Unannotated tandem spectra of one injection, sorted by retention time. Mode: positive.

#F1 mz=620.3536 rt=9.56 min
strong (>30%): 81.0618 99.1176 117.1355 186.1954 215.2291 247.9244 267.2800 380.3897 389.4003 409.4252 438.4536 447.4645 467.4819 505.5256

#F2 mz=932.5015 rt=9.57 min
strong (>30%): 932.5024
medium (5-30%): 929.5228 930.0234 930.5284
weak (<5%): 99.1171 447.4611 505.5287 563.5915 621.6548 679.7166 737.7795 795.8446 796.8503 853.9128

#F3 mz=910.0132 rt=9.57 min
strong (>30%): 99.1178 101.1332 115.1176 117.1354 157.1822 175.1991 233.2639 262.2980 291.3268
medium (5-30%): 87.0760 108.1272 159.1971 204.2315 320.3587

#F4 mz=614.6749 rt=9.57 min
strong (>30%): 81.0614 87.0764 99.1175 101.1337 108.1260 117.1355 137.1583 175.1985 215.2314 233.2612 389.3965 447.4640 505.5253
medium (5-30%): 166.1892

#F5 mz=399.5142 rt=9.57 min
strong (>30%): 97.1022 109.1056 123.1244
medium (5-30%): 80.0884 82.1083 83.0817 101.0557 111.1113 159.1785 171.1704 173.1956 213.2478 241.2957 255.3079

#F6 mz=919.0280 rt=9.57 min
strong (>30%): 117.1354 157.1821 175.1996 215.2278 233.2636 244.2580 273.2910 302.3224 447.4643 563.5921 621.6573 679.7197 737.7806 795.8436

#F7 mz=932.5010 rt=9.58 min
strong (>30%): 932.5015
medium (5-30%): 929.5210 930.0232 930.5260
weak (<5%): 117.1340 389.4004 447.4635 505.5287 563.5878 621.6529 679.7177 737.7821 795.8488 853.9098

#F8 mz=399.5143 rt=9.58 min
strong (>30%): 97.1004 109.1052
medium (5-30%): 83.0802 109.1405 123.1217 137.9231 149.1537 159.1764 163.1361 163.2096 174.2033 301.2161 331.4031 340.3401

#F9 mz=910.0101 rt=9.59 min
strong (>30%): 99.1173 101.1341 108.1272 115.1197 117.1347 157.1819 175.1993 204.2320 233.2644 262.2945 291.3267
medium (5-30%): 87.0772 159.1987 349.3925

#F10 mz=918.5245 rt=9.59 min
strong (>30%): 99.1171 101.1338 117.1357 175.1989 244.2589 273.2896 302.3226 447.4656 505.5291 563.5892 621.6547 679.7186 737.7812 795.8488

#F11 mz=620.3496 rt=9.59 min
strong (>30%): 117.1352 175.2001 186.1946 233.2607 247.9242 267.2769 273.2917 302.3221 380.3953 389.3949 409.4248 447.4648 467.4889 505.5264

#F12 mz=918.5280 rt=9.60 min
strong (>30%): 101.1347 117.1346 175.1991 233.2640 244.2582 273.2913 302.3237 447.4641 505.5284 563.5926 621.6536 679.7167 737.7841 795.8480

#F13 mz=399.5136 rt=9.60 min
strong (>30%): 97.1022 101.1089 109.1044 121.1456 145.1517 255.3120
medium (5-30%): 95.1237 110.1068 135.1639 179.1669 200.1555 299.2835 365.3407 397.4486

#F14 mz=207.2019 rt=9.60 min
strong (>30%): 165.1759 207.2034
medium (5-30%): 83.0918 124.1337 148.1423 166.1582
weak (<5%): 84.0765 125.1182 125.1383 149.1469 150.1270 165.1397

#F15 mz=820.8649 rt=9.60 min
strong (>30%): 818.3956 820.8624
medium (5-30%): 87.0747 117.1349 157.1825 175.2002 395.4036 651.7502 797.8563 798.3719 798.8636 816.8727 817.8841 818.9033

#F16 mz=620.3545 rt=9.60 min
strong (>30%): 81.0619 99.1178 117.1346 175.1997 186.1957 247.9257 267.2790 325.3446 351.3583 389.3977 438.4549 447.4636 467.4887 505.5249

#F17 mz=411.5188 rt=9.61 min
strong (>30%): 81.0971 95.1247 109.1409 119.1297 121.1458 133.1478 135.1674 161.1561 162.1549 163.1746 175.1819 341.2251 360.1478 409.3718

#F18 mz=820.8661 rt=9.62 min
strong (>30%): 818.3876 818.8997 820.8683
medium (5-30%): 81.0589 99.1180 117.1346 157.1801 371.3824 651.7459 797.8352 798.3423 816.8990 817.4177 817.9020

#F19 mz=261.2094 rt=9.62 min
strong (>30%): 261.2085
medium (5-30%): 193.9499 220.9593 259.2128
weak (<5%): 117.0161 134.0238 233.2244 238.9696 244.9626 245.2821 256.9876

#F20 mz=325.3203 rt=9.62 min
strong (>30%): 325.3217
medium (5-30%): 91.0112 261.9946 280.0061
weak (<5%): 87.0773 138.0584 154.0899 211.1603 216.9709 230.9646 234.9930 237.1865 243.9766 262.9939

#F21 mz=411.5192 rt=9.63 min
strong (>30%): 83.1134 95.1214 97.1030 107.1270 121.1434 123.1653 147.1752 161.1547 175.1755 227.2666 409.5007
medium (5-30%): 163.2019 174.0242 409.4342

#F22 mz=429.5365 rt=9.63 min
strong (>30%): 165.1533 427.4642
medium (5-30%): 135.1306 149.1523 163.1737 164.1452 166.1599 175.1761 177.1619 191.1762 201.2042 205.1956 206.2024 233.2367

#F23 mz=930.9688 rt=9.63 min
strong (>30%): 930.9800
medium (5-30%): 87.0769 117.1353 389.4000 447.4644 505.5304 563.5919 621.6562 679.7127 737.7830 795.8418 853.9130 928.4954 929.0002

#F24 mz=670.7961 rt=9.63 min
strong (>30%): 414.4567 670.7880
medium (5-30%): 87.0762 161.1969 201.2414 325.3249 334.3653 339.3914 340.3951 365.2739 385.3864 415.4617 416.4525 667.7252

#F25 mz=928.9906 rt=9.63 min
strong (>30%): 87.0772 117.1353 175.1964 505.5281 563.5915 621.6539 679.7222 737.7733 795.8435 853.9109 908.4665 911.9772 927.0387 928.9964

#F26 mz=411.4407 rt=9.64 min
strong (>30%): 411.4415
medium (5-30%): 81.0890 97.0823
weak (<5%): 83.1019 107.1051 109.0861 149.1630 161.1227 163.1822 175.1453 186.2197 215.1833 321.3176 409.4476

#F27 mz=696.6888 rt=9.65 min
strong (>30%): 414.3808
medium (5-30%): 135.1387 158.1107 161.1640 175.1844 201.2005 321.3150 339.3306 415.3820 416.3909 693.5898 693.6955 694.6217 696.6975

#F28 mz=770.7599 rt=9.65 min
strong (>30%): 262.3034 590.6624 752.7460
medium (5-30%): 87.0606 233.2249 263.3072 280.3181 572.6548 573.6526 591.6641 608.6863 753.7550 754.7499 767.7408

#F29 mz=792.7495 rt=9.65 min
strong (>30%): 792.7487
medium (5-30%): 625.5956
weak (<5%): 87.0600 367.1792 482.4002 623.5754 747.6225 756.0756 788.7427 789.6549 789.6951 789.7497 790.2180 790.7442

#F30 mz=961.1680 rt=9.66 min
strong (>30%): 959.6594 961.1682
medium (5-30%): 792.5952 957.1823 958.1951 958.6893 959.1982
weak (<5%): 157.1230 233.1711 737.4988 793.6050 853.5739 957.6803 959.4679

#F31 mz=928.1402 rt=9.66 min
strong (>30%): 87.0436 117.0914 621.4180 679.4642 907.6148 908.1163 926.1620 928.1373
medium (5-30%): 389.2508 447.2921 563.3773 737.5042 795.5464 911.6305

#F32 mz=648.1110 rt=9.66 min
strong (>30%): 337.1043 648.1093
medium (5-30%): 115.9613 117.0904 254.9606 338.1149 644.5123 645.5139
weak (<5%): 248.1719 273.1797 505.3299 621.4106 645.4833 646.4584

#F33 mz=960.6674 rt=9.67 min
strong (>30%): 960.6668
medium (5-30%): 957.6933 958.1937 958.6910
weak (<5%): 117.0930 505.3277 563.3809 621.4244 679.4604 737.5007 792.6069 911.6354 957.1786 957.3113

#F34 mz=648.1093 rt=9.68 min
strong (>30%): 337.1061 648.1108
medium (5-30%): 117.0919 186.1237 267.1809 273.1863 325.2221 338.1114 438.2971 467.3103 505.3321 646.4292
weak (<5%): 215.1444 447.2973

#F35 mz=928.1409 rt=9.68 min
strong (>30%): 87.0433 907.6183 928.1448
medium (5-30%): 81.0305 99.0810 117.0917 203.1291 621.4279 737.5061 908.1233 908.6235 909.1224 925.6692 926.1736

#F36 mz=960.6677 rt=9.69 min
strong (>30%): 960.6677
medium (5-30%): 958.1935 958.6909
weak (<5%): 99.0781 117.0923 175.1324 389.2534 447.2924 563.3766 679.4617 737.4970 795.5443 957.1884 957.6909

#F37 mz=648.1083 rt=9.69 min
strong (>30%): 648.1109
medium (5-30%): 117.0916 244.1647 337.1064 447.2921 505.3315
weak (<5%): 99.0798 157.1205 186.1229 267.1846 338.1071 389.2473 409.2654 646.4240

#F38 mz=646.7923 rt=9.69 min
strong (>30%): 337.1075
medium (5-30%): 99.0789 117.0904 175.1315 186.1252 313.1937 325.2271 338.1088 363.9188 409.2654 447.2940 563.3737 603.4124 621.4312

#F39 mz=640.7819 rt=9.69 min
strong (>30%): 99.0797 117.0899 175.1336 215.1468 233.1774 267.1768 325.1996 357.2804 438.2942 447.2991 467.3112 496.3308 505.3377 638.0876

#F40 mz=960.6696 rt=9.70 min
strong (>30%): 960.6662
medium (5-30%): 958.1885 958.6913
weak (<5%): 117.0915 505.3283 563.3826 621.4219 679.4607 680.4572 737.5011 795.5461 853.5800 957.1780 957.6871

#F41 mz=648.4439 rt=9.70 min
strong (>30%): 337.1034 648.4432
medium (5-30%): 117.0896 338.1057
weak (<5%): 175.1343 186.1271 247.8311 267.1779 438.2891 447.2928 505.3347 563.3765 621.4199 646.4626

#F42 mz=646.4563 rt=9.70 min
strong (>30%): 81.0296 99.0802 117.0914 267.1779 337.1062 389.2567 409.2690 438.2892 563.3841 646.4550
medium (5-30%): 186.1245 215.1460 247.8334 305.8745

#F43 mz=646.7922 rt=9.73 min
strong (>30%): 99.0803 117.0904 175.1333 186.1245 215.1466 233.1730 247.8311 267.1783 273.1866 305.8741 337.1051 447.2925 621.4205 646.7957

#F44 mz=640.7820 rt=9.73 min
strong (>30%): 81.0305 175.1325 215.1460 233.1753 247.8316 267.1789 325.2015 380.2466 447.2903 467.3106 505.3366 563.3753 638.0934 638.4296

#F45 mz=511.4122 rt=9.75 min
strong (>30%): 142.9383 511.4104
medium (5-30%): 160.9471 227.1344 254.2451 282.2764 508.5818 509.5049
weak (<5%): 144.9355 186.9846 281.3075 400.2166

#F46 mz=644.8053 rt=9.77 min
strong (>30%): 117.0906 175.1315 186.1249 247.8300 267.1773 286.8602 305.8725 389.2525 409.2713 438.2866 447.2920 505.3362 563.3790 621.4216

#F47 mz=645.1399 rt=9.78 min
strong (>30%): 81.0313 117.0908 157.1205 175.1311 247.8301 267.1785 305.8700 389.2515 409.2675 438.2858 447.2931 505.3342 563.3771 621.4188

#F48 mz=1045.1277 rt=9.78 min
strong (>30%): 960.6667 961.1703 961.6758
medium (5-30%): 962.1723 962.6680
weak (<5%): 960.1363 961.5427

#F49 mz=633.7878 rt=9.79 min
strong (>30%): 108.0853 117.0903 137.1056 166.1264 175.1316 186.1235 215.1479 233.1767 319.1903 447.2892 631.4881
medium (5-30%): 87.0443 115.0760 505.3340

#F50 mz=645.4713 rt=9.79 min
strong (>30%): 81.0312 99.0792 117.0911 186.1233 247.8300 267.1757 286.8589 331.2105 389.2532 447.2931 467.3069 505.3337 563.3750 621.4210

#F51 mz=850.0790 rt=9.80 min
strong (>30%): 679.5232 847.5949 850.0770
medium (5-30%): 87.0415 142.9389 157.1224 175.1308 397.2695 680.5325 681.5434 805.5240 827.0758 847.0939 848.1012

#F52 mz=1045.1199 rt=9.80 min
strong (>30%): 960.6683 961.1682 961.6689
medium (5-30%): 959.6440 960.1483 962.1725 962.6774
weak (<5%): 961.0494

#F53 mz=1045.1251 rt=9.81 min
strong (>30%): 960.6671 961.1686 961.6718
medium (5-30%): 959.6373 960.1500 962.1723 962.6716
weak (<5%): 963.1773 1041.1040

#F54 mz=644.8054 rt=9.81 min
strong (>30%): 117.0901 186.1243 247.8300 267.1757 273.1866 380.2469 389.2527 409.2662 438.2866 447.2932 496.3286 505.3350 563.3774 621.4168

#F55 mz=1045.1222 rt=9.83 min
strong (>30%): 960.6679 961.1686 961.6710
medium (5-30%): 959.6488 960.1476 962.1743 962.6750
weak (<5%): 960.5389 963.1747

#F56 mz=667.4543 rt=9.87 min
strong (>30%): 667.4580
medium (5-30%): 87.0442 157.1050 157.1205 233.1771 273.1803 313.1979 325.1969 325.2130 365.1367 499.3766 664.4713 665.1337 665.5219

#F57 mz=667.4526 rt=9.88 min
strong (>30%): 667.4567
medium (5-30%): 117.0905 157.1214 186.1258 267.1762 286.8598 325.1998 365.1322 665.8027
weak (<5%): 81.0301 233.1789 445.2757 447.2988 499.3791

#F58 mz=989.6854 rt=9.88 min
strong (>30%): 989.6844
medium (5-30%): 117.0883 986.1987 987.2067 987.7169
weak (<5%): 175.1320 186.1245 387.2368 621.4442 679.4647 737.5110 795.5403 902.1030 986.6907

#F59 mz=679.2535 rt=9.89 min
strong (>30%): 365.1360
medium (5-30%): 337.1026 338.1096 366.1406 677.4096
weak (<5%): 397.2758 631.4050 677.4849 677.5239

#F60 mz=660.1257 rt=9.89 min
strong (>30%): 99.0791 244.1667 247.8279 248.1633 357.2748 437.2751 496.3338 505.3592 657.4409 657.7800 658.1140 658.5140
medium (5-30%): 447.2942 563.3801

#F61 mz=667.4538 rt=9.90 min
strong (>30%): 667.4540
medium (5-30%): 117.0910 215.1450 247.8318 365.1365
weak (<5%): 81.0316 157.1216 267.1783 305.8730 306.2071 325.2061 389.2478 499.3715 665.8082

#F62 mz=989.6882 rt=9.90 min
strong (>30%): 989.6863
medium (5-30%): 986.2079 986.7029 987.2106 987.7109
weak (<5%): 99.0809 447.2922 476.3423 621.4218 679.4695 737.4997 795.5388 911.6259 961.1778

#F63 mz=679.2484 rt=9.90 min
strong (>30%): 337.1044 365.1357 366.1381
medium (5-30%): 338.1057 677.4082 677.5157
weak (<5%): 142.9411 367.1417 675.4675 676.4990

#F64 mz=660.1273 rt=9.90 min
strong (>30%): 99.0789 657.4406 657.7730 658.1056
medium (5-30%): 117.0915 175.1303 186.1221 409.2675 445.2749 447.2953 467.3053 505.3363 657.1055 658.4518

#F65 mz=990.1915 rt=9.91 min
strong (>30%): 988.6832 990.1881
medium (5-30%): 987.2111 987.7092 988.2075
weak (<5%): 99.0808 447.2930 563.3823 679.4633 737.5108 795.5369 853.5812 986.2178 986.7034

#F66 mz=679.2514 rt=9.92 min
strong (>30%): 337.1043 365.1367
medium (5-30%): 338.1083 366.1392 675.5060 677.4150 677.5040
weak (<5%): 367.1405 676.4563

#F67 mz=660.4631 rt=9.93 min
strong (>30%): 99.0802 117.0896 247.8291 389.2512 657.4365 657.7759 658.1080 658.4389
medium (5-30%): 81.0315 175.1320 215.1428 325.2159 438.2868 505.3382

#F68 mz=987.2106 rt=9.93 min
strong (>30%): 987.2121
medium (5-30%): 87.0424 117.0899 175.1324 505.3321 563.3784 679.4604 737.5043 738.5031 795.5462 853.6003 911.6212 984.7578 985.2263

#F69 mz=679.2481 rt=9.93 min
strong (>30%): 337.1041 365.1367
medium (5-30%): 338.1054 366.1362 675.5106 677.4136 677.5085
weak (<5%): 676.4962

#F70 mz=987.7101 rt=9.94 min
strong (>30%): 563.3782 679.4592 987.7111
medium (5-30%): 99.0816 117.0891 389.2480 505.3322 621.4219 737.5028 795.5488 853.5816 854.5812 969.6724 986.1913

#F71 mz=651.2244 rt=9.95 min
strong (>30%): 337.1050 648.1088 648.4446 648.7751
medium (5-30%): 117.0903 233.1699 338.1064 647.4305 649.1069 649.4420
weak (<5%): 195.1521 339.1046 647.7715

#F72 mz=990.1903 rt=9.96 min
strong (>30%): 990.1895
medium (5-30%): 987.2085 987.7100 988.2145 988.6752
weak (<5%): 447.2932 563.3774 621.4197 679.4681 680.4681 737.5072 853.5925 986.1881 986.6927

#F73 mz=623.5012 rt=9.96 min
strong (>30%): 623.5013
medium (5-30%): 620.3706
weak (<5%): 81.0329 130.8980 164.9267 185.1582 203.1344 273.1929 337.1056 358.3841 574.3643 620.4483 621.3718 621.4059

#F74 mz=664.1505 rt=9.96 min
strong (>30%): 99.0804 117.0902 186.1244 286.8607 325.2209 389.2509 409.2675 438.2915 447.2951 467.8114 496.3302 505.3346 563.3749 621.4189

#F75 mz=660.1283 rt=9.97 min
strong (>30%): 99.0809 117.0908 175.1324 215.1453 247.8314 267.1790 273.1832 389.2522 409.2663 438.2857 496.3327 657.4420 657.7753 658.1080

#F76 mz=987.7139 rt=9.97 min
strong (>30%): 679.4583 853.5811 987.7095
medium (5-30%): 447.2906 505.3338 563.3763 621.4194 737.5000 795.5438 796.5563 854.5923 911.6280 969.6772 986.1985

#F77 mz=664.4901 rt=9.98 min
strong (>30%): 99.0806 117.0905 186.1239 247.8315 267.1792 305.8714 325.2196 389.2508 409.2668 438.2896 447.2974 467.3080 505.3339 621.4205

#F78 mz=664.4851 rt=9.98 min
strong (>30%): 99.0798 117.0907 186.1230 233.1720 247.8293 267.1779 273.1861 305.8719 325.2194 389.2504 438.2848 447.2910 505.3315 621.4182

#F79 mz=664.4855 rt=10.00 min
strong (>30%): 99.0805 117.0900 247.8292 267.1771 305.8723 389.2522 409.2670 438.2874 447.2913 467.3098 496.3299 505.3352 563.3727 621.4165

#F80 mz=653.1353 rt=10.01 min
strong (>30%): 337.1038
medium (5-30%): 99.0784 117.0905 137.1061 175.1328 338.1096
weak (<5%): 108.0837 186.1230 215.1484 233.1715 291.2188 339.1094 447.2920 563.3801

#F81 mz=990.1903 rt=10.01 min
strong (>30%): 990.1906
medium (5-30%): 987.2105 987.7134 988.2144 988.6670
weak (<5%): 563.3810 621.4191 679.4641 737.5007 795.5439 853.5837 911.6345 986.1869 986.6880

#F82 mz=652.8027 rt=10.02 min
strong (>30%): 337.1048
medium (5-30%): 99.0794 108.0838 117.0902 166.1286 175.1332 338.1049
weak (<5%): 115.0744 137.1046 186.1245 337.0554 339.1118 505.3331 563.3867

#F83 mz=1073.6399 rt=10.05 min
strong (>30%): 989.6847 990.1906 990.6938
medium (5-30%): 988.6588 989.1663 991.1899 991.7008
weak (<5%): 989.5701

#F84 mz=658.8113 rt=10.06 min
strong (>30%): 99.0795 117.0900 175.1331 186.1239 215.1468 247.8290 267.1781 273.1850 389.2545 409.2663 438.2876 447.2924 467.3083 505.3376

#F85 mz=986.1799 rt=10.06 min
strong (>30%): 87.0437 175.1340 447.2928 505.3376 563.3790 621.4177 679.4612 737.5031 795.5449 853.5863 854.5881 911.6273 965.6599 986.1849

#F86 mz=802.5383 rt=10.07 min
strong (>30%): 800.5420 800.8798 802.5385
medium (5-30%): 87.0443 117.0916 200.1203 258.1657 568.8821 588.4033 667.7750 750.5176 799.2378 799.5776 800.3144

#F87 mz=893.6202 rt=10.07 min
strong (>30%): 893.6226
medium (5-30%): 87.0435 337.1077 371.2325 641.4433 667.7927 721.6250 737.5202 841.5907 853.5912 889.6744 890.6438 891.1482 891.6547

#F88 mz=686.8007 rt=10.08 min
strong (>30%): 667.4537 667.7902 686.7996
medium (5-30%): 87.0440 215.1464 438.2849 648.3806 668.1232 668.4672 668.7957 683.4456 683.5126 684.5232 685.1450

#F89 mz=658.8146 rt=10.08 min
strong (>30%): 99.0809 117.0902 175.1330 247.8285 267.1755 273.1868 389.2516 409.2647 438.2896 447.2938 467.3096 496.3283 505.3283 563.3757

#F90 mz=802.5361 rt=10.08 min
strong (>30%): 87.0417 799.6165 800.0291 800.5488 800.8956
medium (5-30%): 81.0308 117.0896 244.1647 341.1930 487.3277 799.2224 799.4790 800.6218 800.8032

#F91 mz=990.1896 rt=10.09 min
strong (>30%): 990.1880
medium (5-30%): 987.2067 987.7135 988.2156 988.6609
weak (<5%): 563.3752 621.4169 679.4583 737.5005 795.5413 853.5815 911.6255 986.1838 986.6940

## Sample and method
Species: Homo sapiens
Acquired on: maXis
Run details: material: feces
Dataset: Danone fermentation study
Keywords: fecal, fermentation, fermented foods
